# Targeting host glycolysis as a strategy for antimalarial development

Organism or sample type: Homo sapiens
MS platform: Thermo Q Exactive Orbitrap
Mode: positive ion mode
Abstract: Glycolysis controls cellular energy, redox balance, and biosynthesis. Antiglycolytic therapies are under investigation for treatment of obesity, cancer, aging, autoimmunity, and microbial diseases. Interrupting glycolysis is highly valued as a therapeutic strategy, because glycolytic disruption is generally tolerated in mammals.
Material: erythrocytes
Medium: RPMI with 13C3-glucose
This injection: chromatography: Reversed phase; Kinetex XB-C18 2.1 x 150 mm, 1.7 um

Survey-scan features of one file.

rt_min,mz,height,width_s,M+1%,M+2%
2.00,160.097,5.3e4,3,-,-
2.01,114.957,1.3e5,4,-,-
2.01,344.091,1.1e5,4,-,-
2.01,214.090,1.0e5,13,-,-
2.01,146.118,9.1e4,13,-,-
2.01,151.076,5.9e4,9,-,-
2.02,163.965,3.1e5,59,-,-
2.02,140.962,2.5e5,52,-,-
2.02,118.968,2.3e5,60,-,-
2.02,101.051,9.4e4,11,-,-
2.02,149.045,7.5e4,4,-,-
2.03,122.060,2.2e5,13,-,-
2.03,258.887,2.1e5,53,-,-
2.03,340.871,1.7e5,9,-,-
2.03,217.957,1.2e5,56,-,-
2.03,146.060,1.1e5,15,-,-
2.03,172.952,1.0e5,3,-,-
2.03,129.055,9.6e4,4,-,-
2.03,146.044,8.8e4,15,-,-
2.03,211.941,8.7e4,15,-,-
2.03,129.952,8.3e4,6,-,-
2.03,124.076,7.7e4,4,-,-
2.03,187.960,4.8e4,5,-,-
2.03,129.959,4.6e4,3,-,-
2.04,232.980,1.1e5,14,-,-
2.04,145.930,8.8e4,15,-,-
2.04,167.082,7.8e4,9,-,-
2.05,152.995,7.5e4,8,-,-
2.06,176.038,1.9e5,4,-,-
2.06,101.509,1.2e5,54,-,-
2.06,163.060,9.2e4,7,-,-
2.07,91.505,1.8e5,47,-,-
2.07,114.967,1.5e5,47,-,-
2.07,111.985,1.3e5,54,-,-
2.07,99.014,1.1e5,5,-,-
2.07,275.095,1.0e5,10,-,-
2.07,146.007,8.8e4,4,-,-
2.08,128.514,1.6e5,10,-,-
2.08,158.986,1.2e5,54,-,-
2.08,149.961,9.8e4,15,-,-
2.09,97.515,1.7e5,6,-,-
2.09,322.107,1.7e5,6,-,-
2.09,129.514,1.3e5,4,-,-
2.09,229.143,9.7e4,5,-,-
2.09,183.138,9.5e4,28,-,-
2.09,101.108,9.3e4,30,-,-
2.09,120.024,8.9e4,54,-,-
2.11,227.164,1.0e5,22,-,-
2.13,246.977,1.3e5,13,-,-
2.13,149.117,1.1e5,57,-,-
2.13,167.070,1.1e5,23,-,-
2.13,150.063,9.5e4,6,-,-
2.13,215.126,8.7e4,18,-,-
2.13,363.253,8.2e4,10,-,-
2.13,153.959,4.7e4,7,-,-
2.14,173.079,1.1e5,13,-,-
2.14,129.952,1.1e5,38,-,-
2.14,122.020,8.6e4,10,-,-
2.14,222.113,8.3e4,23,-,-
2.14,177.128,7.6e4,6,-,-
2.15,131.053,1.3e5,11,-,-
2.15,145.069,9.7e4,55,-,-
2.15,126.103,8.2e4,7,-,-
2.15,171.077,7.0e4,3,-,-
2.15,213.941,6.7e4,4,-,-
2.16,229.975,2.6e5,11,-,-
2.16,78.000,1.4e5,25,-,-
2.16,100.113,7.9e4,6,-,-
2.16,181.159,7.2e4,6,-,-
2.16,238.071,7.1e4,7,-,-
2.17,96.962,8.8e4,47,-,-
2.18,127.123,1.1e5,9,-,-
2.18,135.970,8.3e4,17,-,-
2.19,153.055,8.8e4,7,-,-
2.19,271.001,8.0e4,7,-,-
2.19,231.975,6.9e4,3,-,-
2.20,301.141,2.4e5,14,-,-
2.20,155.974,1.9e5,47,-,-
2.20,112.956,1.1e5,50,-,-
2.20,183.989,8.7e4,18,-,-
2.20,119.082,8.5e4,22,-,-
2.20,227.201,8.4e4,10,-,-
2.20,185.989,7.9e4,12,-,-
2.20,253.991,7.8e4,4,-,-
2.21,274.972,8.7e4,10,-,-
2.21,120.981,7.6e4,15,-,-
2.21,99.092,7.2e4,20,-,-
2.22,177.949,8.7e4,13,-,-
2.22,139.039,8.6e4,4,-,-
2.23,156.102,8.2e4,24,-,-
2.23,173.985,8.1e4,6,-,-
2.23,137.071,8.0e4,8,-,-
2.23,419.315,7.0e4,4,-,-
2.24,122.060,1.9e5,3,-,-
2.24,233.113,9.1e4,3,-,-
2.24,182.942,7.7e4,4,-,-
2.24,129.959,7.0e4,6,-,-
2.25,193.159,7.1e4,6,-,-
2.26,117.935,1.9e5,59,-,-
2.26,179.972,1.2e5,59,-,-
2.26,131.930,1.0e5,32,-,-
2.26,100.933,8.8e4,34,-,-
2.27,89.941,1.9e5,58,-,-
2.27,280.868,9.7e4,13,-,-
2.27,188.979,9.2e4,18,-,-
2.29,276.897,1.4e5,40,-,-
2.29,88.005,1.2e5,21,-,-
2.29,118.050,7.4e4,16,-,-
2.29,79.044,6.7e4,8,-,-
2.30,176.985,8.4e4,9,-,-
2.30,121.967,6.8e4,6,-,-
2.31,79.041,1.4e5,20,-,-
2.31,128.082,9.6e4,6,-,-
2.31,111.522,8.2e4,17,-,-
2.31,392.288,6.6e4,4,-,-
2.32,355.070,8.9e4,5,-,-
2.32,146.118,7.6e4,6,-,-
2.33,100.015,3.4e5,12,-,-
2.33,122.060,2.4e5,10,-,-
2.33,111.092,7.6e4,10,-,-
2.33,116.090,6.6e4,4,-,-
2.34,251.201,6.4e4,7,-,-
2.35,159.965,1.7e5,47,-,-
2.35,128.971,1.4e5,50,-,-
2.35,139.039,9.0e4,13,-,-
2.35,232.980,8.2e4,32,-,-
2.35,261.110,6.7e4,5,-,-
2.36,303.884,3.0e5,33,-,-
2.36,183.081,8.3e4,6,-,-
2.37,99.014,1.1e5,17,-,-
2.37,154.086,6.4e4,8,-,-
2.37,102.128,6.1e4,13,-,-
2.38,275.889,1.9e5,26,-,-
2.38,122.020,8.5e4,34,-,-
2.38,139.087,6.7e4,10,-,-
2.39,98.962,2.3e5,62,-,-
2.39,202.988,1.7e5,50,-,-
2.39,182.962,7.7e4,6,-,-
2.39,185.984,7.4e4,29,-,-
2.39,79.502,6.4e4,14,-,-
2.39,116.002,6.3e4,8,-,-
2.40,145.955,2.8e5,40,-,-
2.40,308.081,2.7e5,12,-,-
2.40,241.884,1.9e5,42,-,-
2.40,144.938,1.9e5,8,-,-
2.40,154.967,1.9e5,62,-,-
2.40,236.939,1.8e5,55,-,-
2.40,181.951,1.7e5,45,-,-
2.40,613.159,1.5e5,14,-,-
2.40,259.895,1.3e5,43,-,-
2.40,142.991,1.2e5,43,-,-
2.40,142.959,1.2e5,53,-,-
2.40,97.970,1.1e5,44,-,-
2.40,334.043,9.1e4,7,-,-
2.40,100.113,6.7e4,12,-,-
2.40,129.959,6.6e4,6,-,-
2.41,140.996,2.9e5,57,-,-
2.41,217.003,1.0e5,50,-,-
2.41,152.995,9.1e4,10,-,-
2.41,158.003,7.7e4,23,-,-
2.41,79.520,7.2e4,5,-,-
2.41,124.076,7.2e4,12,-,-
2.41,86.033,6.9e4,8,-,-
2.41,167.082,6.8e4,8,-,-
2.44,191.978,9.2e4,11,-,-
2.44,185.092,8.4e4,17,-,-
2.44,223.968,7.6e4,8,-,-
2.45,109.522,6.8e4,4,-,-
2.46,156.102,7.3e4,6,-,-
2.46,215.126,6.1e4,5,-,-
2.47,112.121,6.0e4,10,-,-
2.49,180.990,1.1e5,51,-,-
2.49,173.081,8.1e4,19,-,-
2.50,187.960,8.6e4,22,-,-
2.50,183.081,7.5e4,9,-,-
2.51,88.005,9.9e4,6,-,-
2.52,87.005,2.0e5,28,-,-
2.52,245.079,9.0e4,8,-,-
2.52,372.102,8.1e4,7,-,-
2.52,255.232,7.2e4,7,-,-
2.52,176.985,5.6e4,4,-,-
2.53,99.014,1.3e5,27,-,-
2.53,282.910,1.1e5,48,-,-
2.53,127.123,1.0e5,17,-,-
2.53,79.036,8.1e4,11,-,-
2.53,203.931,7.7e4,3,-,-
2.53,82.538,6.2e4,5,-,-
2.54,117.960,2.9e5,67,-,-
2.54,112.967,2.1e5,55,-,-
2.54,227.983,1.3e5,50,-,-
2.54,146.118,8.0e4,10,-,-
2.55,120.981,8.2e4,7,-,-
2.58,100.113,7.0e4,11,-,-
2.59,100.015,2.7e5,21,-,-
2.59,91.028,1.3e5,45,-,-
2.59,99.092,6.9e4,17,-,-
2.60,181.988,1.1e5,55,-,-
2.61,129.979,9.7e4,53,-,-
2.61,135.970,9.4e4,30,-,-
2.61,116.002,8.9e4,10,-,-
2.61,111.522,8.0e4,10,-,-
2.61,138.066,7.4e4,8,-,-
2.61,139.087,7.3e4,12,-,-
2.61,131.113,7.0e4,37,-,-
2.61,182.962,6.1e4,5,-,-
2.62,139.963,3.2e5,41,-,-
2.62,79.028,2.7e5,6,-,-
2.62,79.030,2.6e5,5,-,-
2.62,201.008,2.4e5,46,-,-
2.62,72.938,2.3e5,54,-,-
2.62,157.974,1.5e5,45,-,-
2.62,158.972,1.3e5,49,-,-
2.62,145.930,8.0e4,19,-,-
2.62,79.520,7.6e4,5,-,-
2.62,161.012,7.3e4,14,-,-
2.62,419.315,6.6e4,6,-,-
2.63,133.975,2.2e5,59,-,-
2.63,146.982,1.1e5,43,-,-
2.63,191.978,1.1e5,6,-,-
2.63,129.959,7.4e4,3,-,-
2.63,230.918,7.1e4,10,-,-
2.64,156.991,2.6e5,59,-,-
2.65,108.959,1.5e5,49,-,-
2.65,181.086,7.8e4,5,-,-
2.68,152.995,9.1e4,14,-,-
2.68,84.065,7.5e4,12,-,-
2.68,108.518,6.2e4,7,-,-
2.68,154.086,6.2e4,5,-,-
2.71,88.113,8.9e4,12,-,-
2.71,129.055,8.7e4,40,-,-
2.71,188.979,8.5e4,16,-,-
2.71,131.123,7.5e4,32,-,-
2.71,181.159,6.8e4,17,-,-
2.71,266.233,6.7e4,7,-,-
2.71,115.039,6.5e4,5,-,-
2.72,187.917,1.9e5,8,-,-
2.72,142.967,1.8e5,13,-,-
2.72,188.925,1.1e5,16,-,-
2.72,136.931,9.3e4,25,-,-
2.72,185.901,8.4e4,13,-,-
2.72,203.912,8.3e4,6,-,-
2.72,191.935,7.5e4,6,-,-
2.73,239.936,1.1e5,14,-,-
2.73,205.928,1.0e5,23,-,-
2.73,88.005,1.0e5,14,-,-
2.73,198.909,1.0e5,14,-,-
2.73,183.989,8.7e4,29,-,-
2.73,216.920,7.8e4,7,-,-
2.74,175.942,1.6e5,14,-,-
2.74,105.037,1.3e5,31,-,-
2.74,275.915,9.3e4,21,-,-
2.74,261.110,7.6e4,16,-,-
2.74,141.952,6.8e4,9,-,-
2.74,185.989,6.7e4,3,-,-
2.74,121.967,6.5e4,18,-,-
2.75,131.049,9.7e4,21,-,-
2.75,162.949,7.6e4,11,-,-
2.75,150.014,7.4e4,5,-,-
2.75,215.125,6.8e4,16,-,-
2.75,290.899,6.8e4,7,-,-
2.75,217.159,6.8e4,7,-,-
2.75,100.080,6.5e4,10,-,-
2.75,163.148,6.4e4,6,-,-
2.76,88.024,3.1e5,49,-,-
2.77,233.922,9.2e4,11,-,-
2.77,124.076,7.2e4,13,-,-
2.80,204.000,8.1e4,6,-,-
2.82,293.855,8.1e4,7,-,-
2.84,115.059,5.7e4,8,-,-
2.85,203.931,8.4e4,10,-,-
2.85,352.117,8.0e4,5,-,-
2.85,103.055,6.5e4,16,-,-
2.85,266.233,6.1e4,5,-,-
2.86,100.113,7.0e4,5,-,-
2.86,201.928,6.9e4,3,-,-
2.86,223.963,6.8e4,9,-,-
2.86,191.082,5.6e4,5,-,-
2.88,209.944,7.7e4,10,-,-
2.89,100.080,7.9e4,5,-,-
2.90,175.112,5.7e4,4,-,-
2.91,118.050,6.8e4,8,-,-
2.92,377.263,5.7e4,7,-,-
2.93,293.907,4.6e4,6,-,-
2.94,255.232,6.7e4,6,-,-
2.98,129.935,5.1e4,4,-,-
